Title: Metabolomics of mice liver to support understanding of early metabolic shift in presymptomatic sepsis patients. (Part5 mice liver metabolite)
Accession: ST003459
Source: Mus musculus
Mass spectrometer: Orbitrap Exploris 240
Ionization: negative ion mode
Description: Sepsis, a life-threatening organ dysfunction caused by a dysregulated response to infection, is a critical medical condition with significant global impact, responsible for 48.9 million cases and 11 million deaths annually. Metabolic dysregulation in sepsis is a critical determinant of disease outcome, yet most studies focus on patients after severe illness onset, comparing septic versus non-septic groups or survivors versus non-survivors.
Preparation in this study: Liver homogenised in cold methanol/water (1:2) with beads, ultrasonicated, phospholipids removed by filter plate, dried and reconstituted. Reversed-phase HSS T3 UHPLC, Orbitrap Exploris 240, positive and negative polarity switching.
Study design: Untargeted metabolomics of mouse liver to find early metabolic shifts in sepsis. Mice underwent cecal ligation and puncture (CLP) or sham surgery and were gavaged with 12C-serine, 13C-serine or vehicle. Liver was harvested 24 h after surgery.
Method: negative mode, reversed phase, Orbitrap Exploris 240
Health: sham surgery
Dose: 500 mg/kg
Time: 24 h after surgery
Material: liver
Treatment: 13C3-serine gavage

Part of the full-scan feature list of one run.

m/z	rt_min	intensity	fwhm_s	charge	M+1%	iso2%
303.050	5.87	7.5e4	3	-	-	-
446.980	5.87	7.5e4	3	-	-	-
345.128	5.88	2.5e5	3	-	-	-
288.157	5.88	1.6e5	3	-	-	-
357.997	5.88	1.4e5	3	1	36	-
322.020	5.88	1.2e5	3	-	-	-
324.133	5.88	1.1e5	3	-	-	-
522.156	5.88	1.0e5	3	-	-	-
321.031	5.88	8.2e4	3	-	-	-
356.000	5.89	2.2e5	3	-	-	-
304.130	5.89	1.7e5	3	-	-	-
331.060	5.89	1.1e5	3	-	-	-
299.123	5.89	7.0e4	3	-	-	-
333.060	5.89	6.7e4	3	-	-	-
587.246	5.90	1.4e5	3	2	57	-
217.866	5.92	2.9e5	15	-	-	-
211.918	5.92	1.9e5	21	-	-	-
459.171	5.92	1.5e5	3	-	-	-
205.840	5.92	1.3e5	15	-	-	-
279.084	5.92	1.2e5	3	-	-	-
381.155	5.92	1.0e5	3	-	-	-
197.890	5.92	9.5e4	34	-	-	-
201.889	5.92	5.2e4	7	-	-	-
248.887	5.93	1.0e5	21	-	-	-
149.887	5.93	8.9e4	47	-	-	-
257.913	5.93	7.9e4	22	-	-	-
163.929	5.93	6.8e4	31	-	-	-
459.222	5.93	6.4e4	3	-	-	-
277.123	5.93	5.8e4	3	-	-	-
435.186	5.93	5.7e4	3	-	-	-
345.178	5.93	5.3e4	7	-	-	-
497.237	5.94	1.4e5	3	-	-	-
358.198	5.94	9.5e4	3	-	-	-
343.130	5.94	7.3e4	3	-	-	-
354.020	5.95	2.7e5	3	-	-	-
356.018	5.95	1.6e5	3	-	-	-
311.107	5.95	1.4e5	4	1	15	-
366.046	5.95	1.2e5	3	-	-	-
329.081	5.95	1.1e5	3	-	-	-
355.028	5.95	1.0e5	3	-	-	-
558.238	5.95	9.5e4	2	-	-	-
319.052	5.95	8.1e4	3	-	-	-
357.025	5.95	7.4e4	3	-	-	-
297.143	5.95	5.7e4	3	-	-	-
386.205	5.95	4.5e4	2	-	-	-
538.165	5.96	1.5e5	3	1	39	-
286.177	5.96	5.5e4	3	-	-	-
678.278	5.97	9.1e4	3	-	-	-
359.184	5.97	5.9e4	3	-	-	-
540.173	5.97	5.3e4	3	-	-	-
422.193	5.97	4.8e4	3	-	-	-
241.119	5.98	1.9e5	3	-	-	-
373.123	5.98	1.8e5	3	-	-	-
788.864	5.98	1.5e5	3	2	69	-
358.047	5.98	1.3e5	3	-	-	-
313.049	5.98	1.2e5	3	-	-	-
699.425	5.98	9.3e4	3	2	77	-
281.112	5.98	8.9e4	3	-	-	-
349.026	5.98	8.7e4	3	-	-	-
348.018	5.98	7.2e4	3	-	-	-
383.995	5.98	6.2e4	2	-	-	-
359.055	5.98	4.6e4	3	-	-	-
330.204	5.99	1.9e5	3	-	-	-
408.178	5.99	8.1e4	3	-	-	-
535.266	5.99	7.3e4	3	-	-	-
350.172	5.99	5.9e4	2	-	-	-
613.281	5.99	5.1e4	3	-	-	-
187.061	5.99	4.6e4	3	-	-	-
407.157	6.01	2.0e5	3	-	-	-
458.226	6.01	1.1e5	3	-	-	-
460.223	6.01	4.8e4	3	-	-	-
130.087	6.02	1.8e5	3	-	-	-
359.107	6.02	1.5e5	3	-	-	-
344.031	6.02	1.2e5	3	-	-	-
267.096	6.02	9.5e4	3	-	-	-
345.039	6.02	8.5e4	3	-	-	-
299.034	6.02	5.8e4	3	-	-	-
335.011	6.02	5.2e4	3	-	-	-
414.186	6.03	2.2e5	3	-	-	-
582.191	6.03	1.0e5	3	-	-	-
332.125	6.03	9.5e4	3	-	-	-
336.170	6.03	8.0e4	3	-	-	-
227.140	6.04	3.4e5	13	1	13	-
843.495	6.04	2.1e5	3	1	46	-
315.168	6.04	5.7e4	3	-	-	-
734.943	6.04	4.6e4	2	-	-	-
373.173	6.05	9.1e4	4	-	-	-
318.167	6.05	9.0e4	3	-	-	-
437.667	6.05	8.6e4	3	-	-	-
321.985	6.05	7.9e4	3	-	-	-
361.155	6.05	7.2e4	4	-	-	-
734.385	6.05	6.8e4	3	-	-	-
240.135	6.05	5.7e4	3	-	-	-
536.200	6.06	2.5e5	3	1	31	-
438.073	6.06	8.1e4	3	-	-	-
876.343	6.06	7.7e4	3	-	-	-
254.114	6.06	7.4e4	2	-	-	-
332.014	6.06	6.4e4	3	-	-	-
347.089	6.06	6.0e4	3	-	-	-
448.137	6.06	5.7e4	4	-	-	-
428.045	6.06	4.9e4	3	-	-	-
371.230	6.06	4.8e4	4	-	-	-
199.109	6.06	4.5e4	3	-	-	-
350.021	6.07	1.6e5	3	-	-	-
339.992	6.07	1.4e5	3	-	-	-
365.097	6.07	1.2e5	3	-	-	-
375.969	6.07	8.0e4	3	-	-	-
473.187	6.07	7.7e4	3	-	-	-
351.028	6.07	7.5e4	3	-	-	-
395.170	6.07	4.5e4	3	-	-	-
377.965	6.07	4.5e4	3	-	-	-
715.419	6.08	3.2e5	3	2	80	-
423.037	6.08	1.2e5	3	-	-	-
334.144	6.08	1.0e5	3	-	-	-
392.108	6.08	1.0e5	3	-	-	-
413.008	6.08	8.5e4	2	-	-	-
378.039	6.08	7.7e4	3	-	-	-
866.485	6.08	6.2e4	3	-	-	-
320.128	6.08	5.9e4	3	-	-	-
346.102	6.08	5.3e4	3	-	-	-
318.149	6.09	2.0e5	3	-	-	-
316.188	6.09	1.1e5	3	-	-	-
380.183	6.09	9.9e4	3	-	-	-
366.167	6.09	9.1e4	4	-	-	-
171.012	6.09	8.5e4	7	-	-	-
671.370	6.09	7.0e4	3	-	-	-
344.183	6.09	6.6e4	3	-	-	-
432.142	6.09	6.5e4	3	-	-	-
494.176	6.09	6.3e4	3	-	-	-
416.165	6.09	5.9e4	4	-	-	-
430.180	6.09	5.6e4	2	-	-	-
302.172	6.11	2.1e5	5	-	-	-
330.204	6.11	1.5e5	3	-	-	-
354.020	6.11	1.5e5	3	-	-	-
387.189	6.11	1.2e5	3	-	-	-
356.017	6.11	8.2e4	3	-	-	-
587.268	6.11	4.8e4	2	-	-	-
357.251	6.12	1.4e5	3	-	-	-
674.344	6.12	7.0e4	3	-	-	-
688.366	6.12	6.4e4	3	2	70	-
396.022	6.13	2.5e5	3	-	-	-
288.157	6.13	1.7e5	5	-	-	-
320.162	6.13	1.5e5	3	-	-	-
346.162	6.13	1.5e5	3	-	-	-
385.993	6.13	1.2e5	3	-	-	-
315.117	6.13	1.1e5	5	-	-	-
366.016	6.13	1.0e5	3	-	-	-
599.317	6.13	8.5e4	3	-	-	-
434.155	6.13	6.2e4	3	-	-	-
329.183	6.13	5.3e4	4	-	-	-
355.987	6.13	5.2e4	3	-	-	-
358.198	6.14	2.1e5	3	-	-	-
375.121	6.14	1.5e5	3	-	-	-
274.120	6.14	1.4e5	3	-	-	-
408.178	6.14	7.9e4	3	-	-	-
201.124	6.14	6.7e4	5	-	-	-
390.170	6.14	4.7e4	3	-	-	-
237.101	6.14	4.7e4	5	-	-	-
316.151	6.14	4.7e4	5	-	-	-
348.005	6.15	2.9e5	3	-	-	-
349.013	6.15	2.6e5	3	1	14	-
300.193	6.15	1.8e5	5	-	-	-
491.291	6.15	1.4e5	3	-	-	-
271.070	6.15	1.2e5	2	-	-	-
260.104	6.15	1.2e5	3	-	-	-
338.984	6.15	9.3e4	3	-	-	-
350.172	6.15	8.9e4	3	-	-	-
286.177	6.15	8.8e4	2	-	-	-
472.278	6.15	8.7e4	3	-	-	-
431.288	6.15	7.6e4	3	-	-	-
417.000	6.15	6.4e4	5	-	-	-
337.976	6.15	5.9e4	3	-	-	-
364.049	6.16	3.3e5	3	1	13	28
385.257	6.16	2.4e5	3	1	23	-
366.215	6.16	1.8e5	3	-	-	-
319.052	6.16	1.5e5	3	-	-	-
355.029	6.16	1.3e5	3	-	-	-
343.149	6.16	1.3e5	3	-	-	-
329.081	6.16	1.3e5	3	-	-	-
378.167	6.16	9.9e4	3	1	25	-
642.322	6.16	9.0e4	3	-	-	-
297.143	6.16	8.9e4	3	-	-	-
558.236	6.16	8.9e4	3	-	-	-
357.025	6.16	8.5e4	3	-	-	-
364.188	6.16	7.9e4	3	-	-	-
438.073	6.16	7.6e4	3	-	-	-
370.084	6.16	7.1e4	3	-	-	-
365.130	6.16	5.2e4	2	-	-	-
402.149	6.17	1.2e5	3	-	-	-
318.167	6.17	1.1e5	3	-	-	-
586.357	6.17	1.0e5	3	-	-	-
552.782	6.17	9.1e4	3	2	46	-
324.133	6.17	7.2e4	2	-	-	-
328.073	6.17	5.1e4	3	-	-	-
142.051	6.18	9.7e4	2	-	-	-
148.044	6.18	8.9e4	2	-	-	-
315.927	6.18	7.4e4	2	-	-	-
859.400	6.18	6.7e4	3	-	-	-
279.951	6.18	5.9e4	2	-	-	-
566.235	6.18	5.0e4	3	-	-	-
